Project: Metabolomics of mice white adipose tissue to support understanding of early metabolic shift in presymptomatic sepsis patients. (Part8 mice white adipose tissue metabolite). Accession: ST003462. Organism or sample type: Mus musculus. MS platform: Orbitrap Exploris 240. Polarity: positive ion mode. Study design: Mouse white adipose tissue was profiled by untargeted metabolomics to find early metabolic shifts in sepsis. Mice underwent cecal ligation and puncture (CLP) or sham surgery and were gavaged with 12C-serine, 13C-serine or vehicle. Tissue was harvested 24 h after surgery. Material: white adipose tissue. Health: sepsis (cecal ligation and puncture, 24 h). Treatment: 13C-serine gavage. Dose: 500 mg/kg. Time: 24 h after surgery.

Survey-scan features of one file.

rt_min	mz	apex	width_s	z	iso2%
6.49	573.817	1.2e6	3	2	-
6.49	371.227	1.0e6	3	-	-
6.49	267.168	1.0e6	3	-	-
6.49	117.070	8.5e5	4	-	-
6.49	450.761	7.5e5	3	-	-
6.49	86.096	7.3e5	3	-	-
6.49	298.116	5.4e5	3	-	-
6.49	359.229	5.4e5	3	-	-
6.49	205.083	4.7e5	4	-	-
6.49	564.317	4.1e5	5	-	-
6.49	676.681	3.9e5	5	3	-
6.49	587.845	3.5e5	3	-	-
6.49	249.127	3.1e5	2	-	-
6.49	766.398	3.0e5	3	-	-
6.49	504.261	2.7e5	5	-	-
6.49	393.211	2.0e5	3	-	-
6.49	652.696	1.8e5	4	-	-
6.49	804.444	1.8e5	4	-	-
6.49	567.292	1.5e5	3	-	-
6.49	585.310	1.3e5	5	-	-
6.50	455.735	1.2e6	3	2	-
6.50	536.299	9.6e5	3	2	-
6.50	420.005	7.8e5	3	-	-
6.50	624.344	3.7e5	3	-	-
6.50	734.309	3.6e5	3	-	-
6.50	734.198	3.4e5	3	-	-
6.50	316.127	3.2e5	3	-	-
6.50	501.605	2.7e5	3	-	-
6.50	825.720	2.7e5	4	-	-
6.50	730.716	2.4e5	5	-	-
6.50	444.282	1.9e5	3	-	-
6.50	657.358	1.9e5	3	-	-
6.50	633.862	1.9e5	3	-	-
6.50	576.308	1.6e5	3	-	-
6.51	472.324	9.7e5	3	-	-
6.51	420.256	9.6e5	3	-	-
6.51	285.124	8.8e5	3	-	-
6.51	373.281	6.9e5	3	-	-
6.51	430.244	6.4e5	3	-	-
6.51	781.484	5.2e5	2	-	-
6.51	683.854	4.2e5	3	1	-
6.51	752.409	3.6e5	3	-	-
6.51	521.261	3.5e5	3	-	-
6.51	632.345	2.8e5	3	-	-
6.51	822.776	2.7e5	3	-	-
6.51	588.300	2.4e5	3	2	-
6.51	825.971	2.3e5	4	-	-
6.51	653.363	2.2e5	6	-	-
6.51	826.097	2.2e5	4	-	-
6.51	839.004	2.1e5	3	-	-
6.51	734.531	1.9e5	3	-	-
6.51	638.342	1.7e5	3	-	-
6.52	646.034	1.4e6	3	3	-
6.52	600.859	5.8e5	3	2	-
6.52	616.330	4.8e5	3	-	-
6.52	586.831	4.6e5	4	2	-
6.52	694.881	4.2e5	3	2	-
6.52	722.899	3.9e5	3	2	-
6.52	657.677	3.3e5	3	-	-
6.52	823.445	3.3e5	3	-	-
6.52	414.248	3.0e5	4	-	-
6.52	584.810	2.7e5	4	-	-
6.52	563.987	2.3e5	3	-	-
6.52	380.218	2.1e5	3	-	-
6.52	734.087	1.8e5	4	-	-
6.54	243.170	1.2e6	3	-	-
6.54	401.287	1.2e6	3	1	-
6.54	446.260	9.8e5	3	1	-
6.54	409.242	9.8e5	4	1	-
6.54	166.086	9.1e5	3	-	-
6.54	666.430	9.1e5	3	1	-
6.54	72.081	7.4e5	3	-	-
6.54	636.357	7.3e5	3	3	-
6.54	174.149	5.6e5	3	-	-
6.54	800.811	4.9e5	3	-	-
6.54	625.336	3.9e5	3	2	-
6.54	600.608	3.9e5	3	2	-
6.54	822.939	2.0e5	3	-	-
6.54	130.086	1.8e5	13	-	-
6.54	745.842	1.8e5	3	-	-
6.54	759.381	1.6e5	5	-	-
6.54	185.128	1.5e5	4	-	-
6.54	621.357	1.4e5	4	-	-
6.55	791.147	1.3e6	3	2	-
6.55	682.380	7.7e5	3	2	-
6.55	657.430	6.6e5	2	-	-
6.55	671.382	5.6e5	3	2	-
6.55	408.213	5.0e5	3	-	-
6.55	682.130	3.9e5	3	-	-
6.55	413.253	3.7e5	2	-	-
6.55	633.520	3.3e5	3	-	-
6.55	601.288	3.3e5	3	-	-
6.55	909.504	3.2e5	3	3	-
6.55	360.213	3.1e5	3	-	-
6.55	633.720	2.9e5	2	-	-
6.55	366.202	2.8e5	3	-	-
6.55	654.842	2.6e5	3	-	-
6.55	423.224	2.5e5	3	-	-
6.55	444.318	2.3e5	7	-	-
6.55	633.120	2.0e5	3	-	-
6.55	517.275	1.9e5	3	-	-
6.55	418.265	1.8e5	4	-	-
6.55	491.287	1.8e5	8	-	-
6.55	790.393	1.8e5	3	2	-
6.55	388.184	1.7e5	4	-	-
6.55	217.107	1.6e5	3	-	-
6.55	485.279	1.5e5	3	-	-
6.56	503.325	7.1e5	3	-	-
6.56	252.166	5.3e5	3	-	-
6.56	195.088	3.7e5	3	-	-
6.56	458.334	3.2e5	3	-	-
6.56	674.353	2.0e5	3	-	-
6.56	781.416	2.0e5	3	-	-
6.56	676.384	1.9e5	4	-	-
6.56	405.214	1.3e5	4	-	-
6.57	375.203	1.3e6	3	-	-
6.57	390.921	7.2e5	3	3	-
6.57	585.877	6.9e5	3	2	-
6.57	631.037	5.7e5	3	-	-
6.57	345.213	5.4e5	3	-	-
6.57	367.195	3.1e5	3	-	-
6.57	485.327	2.7e5	3	-	-
6.57	565.798	2.7e5	3	-	-
6.57	505.322	2.1e5	3	-	-
6.57	893.788	2.1e5	3	-	-
6.57	757.644	2.0e5	3	-	-
6.58	620.333	1.4e6	3	2	-
6.58	332.218	1.1e6	3	-	-
6.58	416.232	7.7e5	3	-	-
6.58	757.243	5.1e5	3	-	-
6.58	519.800	4.9e5	3	-	-
6.58	631.203	4.6e5	3	-	-
6.58	326.148	4.0e5	3	-	-
6.58	757.042	4.0e5	3	-	-
6.58	680.358	2.7e5	3	-	-
6.58	415.253	2.6e5	3	-	-
6.58	694.378	2.0e5	6	-	-
6.59	243.170	1.2e6	3	-	-
6.59	359.211	8.8e5	3	-	-
6.59	260.160	5.8e5	3	-	-
6.59	656.349	5.5e5	3	2	-
6.59	772.438	4.7e5	3	-	-
6.59	687.879	4.1e5	5	-	-
6.59	610.325	4.1e5	4	2	-
6.59	282.143	3.8e5	3	-	-
6.59	327.137	3.8e5	2	-	-
6.59	868.865	3.7e5	3	-	-
6.59	132.102	3.5e5	8	-	-
6.59	567.357	3.2e5	3	-	-
6.59	695.053	3.2e5	3	-	-
6.59	687.630	3.2e5	3	2	-
6.59	364.189	2.7e5	3	-	-
6.59	295.165	2.6e5	3	-	-
6.59	129.055	2.2e5	3	-	-
6.59	402.734	2.1e5	3	-	-
6.59	676.037	1.5e5	4	-	-
6.60	690.373	1.4e6	3	3	-
6.60	794.901	7.7e5	3	-	-
6.60	795.152	6.9e5	3	-	-
6.60	500.765	5.6e5	3	-	-
6.60	772.326	5.5e5	3	3	-
6.60	794.650	4.1e5	3	-	-
6.60	636.322	3.7e5	2	-	-
6.60	635.922	3.4e5	3	-	-
6.60	772.215	3.3e5	3	3	-
6.60	772.771	3.2e5	3	-	-
6.60	314.217	3.1e5	3	-	-
6.60	705.894	3.1e5	2	-	-
6.60	399.260	3.1e5	3	-	-
6.60	636.123	3.0e5	3	-	-
6.60	869.115	2.9e5	3	-	-
6.60	774.105	2.9e5	5	-	-
6.60	868.991	2.6e5	4	-	-
6.60	868.739	2.6e5	4	-	-
6.60	870.867	2.4e5	3	-	-
6.60	651.707	2.2e5	3	-	-
6.60	685.884	1.5e5	3	-	-
6.61	274.176	1.4e6	3	-	-
6.61	433.748	1.3e6	3	2	-
6.61	489.275	1.2e6	3	2	-
6.61	511.793	9.7e5	3	2	-
6.61	519.781	9.7e5	3	2	-
6.61	393.213	9.4e5	3	-	-
6.61	324.189	9.2e5	3	-	-
6.61	490.287	8.6e5	3	-	-
6.61	358.174	8.6e5	3	-	-
6.61	782.108	7.0e5	3	-	-
6.61	782.218	6.6e5	3	-	-
6.61	418.209	6.1e5	3	-	-
6.61	331.989	5.5e5	3	3	-
6.61	171.113	5.1e5	3	-	-
6.61	546.268	4.7e5	2	-	-
6.61	288.192	4.4e5	3	-	-
6.61	256.166	4.0e5	4	-	-
6.61	782.441	3.7e5	3	-	-
6.61	510.939	3.5e5	2	-	-
6.61	773.995	3.2e5	3	-	-
6.61	637.077	3.0e5	2	-	-
6.61	247.144	2.9e5	2	-	-
6.61	634.390	2.9e5	4	-	-
6.61	680.913	2.8e5	3	-	-
6.61	879.618	2.8e5	3	-	-
6.61	879.996	2.8e5	3	-	-
6.61	507.280	2.7e5	3	-	-
6.61	522.339	2.7e5	3	-	-
6.61	879.746	2.6e5	3	-	-
6.61	346.234	2.5e5	3	-	-
6.61	760.416	2.4e5	2	-	-
6.61	756.146	2.1e5	3	-	-
6.61	225.160	2.0e5	3	-	-
6.61	729.382	1.6e5	5	-	-
6.61	879.493	1.6e5	3	-	-
6.62	716.895	7.0e5	3	2	-
6.62	849.101	5.5e5	3	-	-
6.62	413.755	5.5e5	3	-	-
6.62	496.284	5.2e5	3	-	-
6.62	368.161	5.0e5	5	-	-
6.62	478.600	4.7e5	3	-	-
6.62	824.409	4.0e5	3	3	-
6.62	171.102	3.9e5	3	-	-
6.62	781.994	3.5e5	3	3	-
6.62	782.551	2.3e5	5	-	-
6.62	415.196	1.5e5	3	-	-
6.63	233.150	9.4e5	3	-	-
6.63	518.801	6.5e5	3	2	-
6.63	187.096	5.3e5	3	-	-
6.63	553.659	3.5e5	3	-	-
6.63	568.346	3.2e5	3	2	-
6.63	209.078	2.9e5	3	-	-
6.63	709.711	2.5e5	3	-	-
6.63	586.340	2.3e5	3	-	-
6.63	633.885	1.6e5	3	-	-
6.63	407.228	1.6e5	3	-	-
6.63	153.091	1.4e5	9	-	-
6.65	515.355	6.3e5	3	-	-
6.65	671.445	5.6e5	3	-	-
6.65	548.988	3.6e5	3	-	-
6.65	680.696	2.6e5	3	-	-
6.65	628.344	2.6e5	3	-	-
6.65	548.292	1.6e5	3	-	-
6.66	359.229	1.1e6	3	-	-
6.66	635.351	6.7e5	3	2	-
6.66	646.346	5.1e5	3	2	-
6.66	608.296	4.6e5	3	-	-
6.66	350.206	3.9e5	3	-	-
6.66	669.001	3.1e5	3	3	-
6.66	486.289	2.9e5	3	-	-
6.66	381.211	2.2e5	5	-	-
6.66	675.388	2.0e5	5	-	-
6.67	584.304	1.1e6	3	3	-
6.67	316.223	1.1e6	6	1	-
6.67	483.762	1.1e6	3	-	-
6.67	395.227	8.0e5	3	-	-
6.67	598.657	7.1e5	3	3	-
6.67	665.022	6.5e5	3	3	-
6.67	318.202	5.8e5	3	-	-
6.67	443.251	4.3e5	3	-	-
6.67	338.205	4.0e5	6	-	-
6.67	876.454	3.6e5	3	-	-
6.67	203.139	3.4e5	2	-	-
6.67	694.906	2.9e5	3	-	-
6.67	437.238	2.1e5	6	-	-
6.67	382.245	2.0e5	4	-	-
6.68	715.924	1.4e6	3	2	-
6.68	207.057	1.0e6	3	-	-
6.68	477.618	8.9e5	3	-	-
6.68	534.312	8.2e5	3	-	-
6.68	346.197	8.0e5	3	-	-
6.68	603.331	5.9e5	3	-	-
6.68	755.441	5.6e5	3	2	-
6.68	504.296	4.0e5	3	-	-
6.68	697.374	3.3e5	3	2	-
6.68	826.456	3.0e5	3	-	-
6.68	179.063	2.9e5	4	-	-
6.68	375.203	2.9e5	5	-	-
6.68	213.160	1.7e5	9	-	-
6.68	199.126	1.7e5	16	-	-
6.68	88.968	1.6e5	74	-	-
6.69	86.096	1.2e6	3	-	-
6.69	914.207	8.1e5	2	3	-
6.69	568.831	7.5e5	2	-	-
6.69	655.091	5.9e5	3	-	-
6.69	691.653	5.1e5	2	-	-
6.69	630.360	4.6e5	3	-	-
6.69	601.356	3.8e5	6	2	-
6.69	700.920	3.6e5	3	-	-
6.69	416.249	3.1e5	3	-	-
6.69	691.904	2.9e5	3	-	-
6.69	759.147	2.9e5	4	-	-
6.69	757.380	2.8e5	3	-	-
6.69	84.960	2.2e5	66	-	-
6.69	707.180	1.7e5	5	-	-
6.69	187.126	1.6e5	327	-	-
6.69	487.289	1.6e5	5	-	-
6.69	723.388	1.5e5	6	-	-
6.69	724.968	1.4e5	3	-	-
6.70	776.410	1.2e6	3	3	-
6.70	906.958	9.6e5	3	-	-
6.70	202.086	8.6e5	3	-	-
6.70	219.113	8.4e5	3	-	-
6.70	711.926	8.1e5	3	2	-
6.70	263.139	7.9e5	3	-	-
6.70	884.949	7.1e5	3	-	-
6.70	267.134	6.2e5	2	-	-
6.70	700.390	6.0e5	3	3	-
6.70	872.449	5.8e5	3	3	-
6.70	654.840	5.7e5	3	-	-
6.70	885.200	5.5e5	3	-	-
6.70	654.589	4.5e5	2	-	-
6.70	146.117	3.8e5	4	-	-
6.70	239.137	3.6e5	3	-	-
6.70	692.372	3.5e5	2	-	-
6.70	907.459	3.2e5	3	-	-
6.70	660.363	3.0e5	3	-	-
6.70	358.244	2.9e5	5	-	-
6.70	165.091	2.7e5	9	-	-
6.70	699.887	2.3e5	4	-	-
6.70	631.330	2.2e5	2	-	-
6.70	483.647	2.2e5	6	3	-
6.70	695.406	1.7e5	5	-	-
6.70	783.733	1.6e5	7	-	-
6.70	686.367	1.4e5	5	-	-
6.70	354.285	1.4e5	161	-	-
6.71	332.218	1.1e6	3	-	-
6.71	336.138	7.3e5	3	-	-
6.71	674.051	7.0e5	3	3	-
6.71	360.195	6.0e5	3	-	-
6.71	326.179	5.5e5	3	-	-
6.71	354.200	4.8e5	3	-	-
6.71	681.362	3.7e5	5	2	-
6.71	267.180	3.4e5	6	-	-
6.71	651.350	3.2e5	4	-	-
6.71	794.423	2.9e5	3	-	-
6.71	725.968	2.9e5	5	-	-
6.71	556.796	2.3e5	3	-	-
6.71	639.346	1.9e5	3	-	-
6.72	412.210	1.1e6	3	-	-
6.72	257.150	1.1e6	3	-	-
6.72	275.160	8.8e5	3	-	-
6.72	586.314	7.3e5	3	-	-
6.72	586.064	6.9e5	3	2	-
6.72	73.065	5.7e5	3	-	-
6.72	781.082	4.7e5	3	3	-
6.72	295.115	4.2e5	3	-	-
6.72	702.719	3.7e5	3	-	-
6.72	185.117	2.6e5	11	-	-
6.72	729.907	2.2e5	3	-	-
6.72	631.361	2.0e5	3	-	-
6.72	554.811	1.5e5	3	-	-
6.72	732.076	1.4e5	3	-	-
6.73	617.333	9.5e5	3	2	-
6.73	247.165	8.9e5	3	-	-
6.73	240.181	8.6e5	3	-	-
6.73	275.113	7.6e5	6	-	-
6.73	186.149	5.0e5	3	-	-
6.73	393.755	2.6e5	6	-	-
6.73	417.234	2.4e5	3	-	-
6.73	877.453	2.3e5	5	-	-
6.74	687.405	1.0e6	3	1	-
6.74	357.215	7.8e5	3	2	-
6.74	713.423	6.0e5	4	1	-
6.74	366.202	4.3e5	3	-	-
6.74	407.265	4.3e5	5	-	-
6.74	223.154	4.1e5	3	-	-
6.74	524.830	4.0e5	4	2	-
6.74	648.863	3.8e5	2	-	-
6.74	227.022	3.2e5	7	-	-
6.74	699.386	2.4e5	6	-	-
6.74	267.015	2.2e5	6	-	-
6.74	646.369	1.7e5	4	-	-
6.74	705.577	1.6e5	3	-	-
6.74	85.065	1.3e5	23	-	-
6.76	518.291	9.8e5	3	2	-
6.76	336.192	7.4e5	3	-	-
6.76	525.299	5.8e5	3	-	-
6.76	514.793	5.8e5	3	2	-
6.76	340.260	5.4e5	3	-	-
6.76	206.154	4.8e5	3	-	-
6.76	475.180	4.7e5	3	-	-
6.76	405.214	4.1e5	3	-	-
6.76	584.318	3.9e5	3	-	-
6.76	123.117	3.5e5	3	-	-
6.76	627.314	3.1e5	5	2	-
6.76	107.085	3.1e5	5	-	-
6.76	243.170	3.1e5	3	-	-
6.76	310.150	2.8e5	5	-	-
6.76	380.218	2.7e5	3	-	-
6.76	143.107	2.7e5	22	-	-
6.76	627.344	1.3e5	3	-	-
6.77	251.139	1.3e6	3	-	-
6.77	613.296	8.8e5	3	-	-
6.77	707.913	5.1e5	5	-	-
6.77	701.897	4.3e5	3	-	-
6.77	685.822	2.9e5	5	-	-
6.77	460.276	2.4e5	5	-	-
6.77	166.086	2.2e5	3	-	-
6.77	707.849	1.9e5	6	-	-
6.78	301.152	1.4e6	3	-	-
6.78	580.825	7.2e5	3	2	-
6.78	86.096	7.0e5	3	-	-
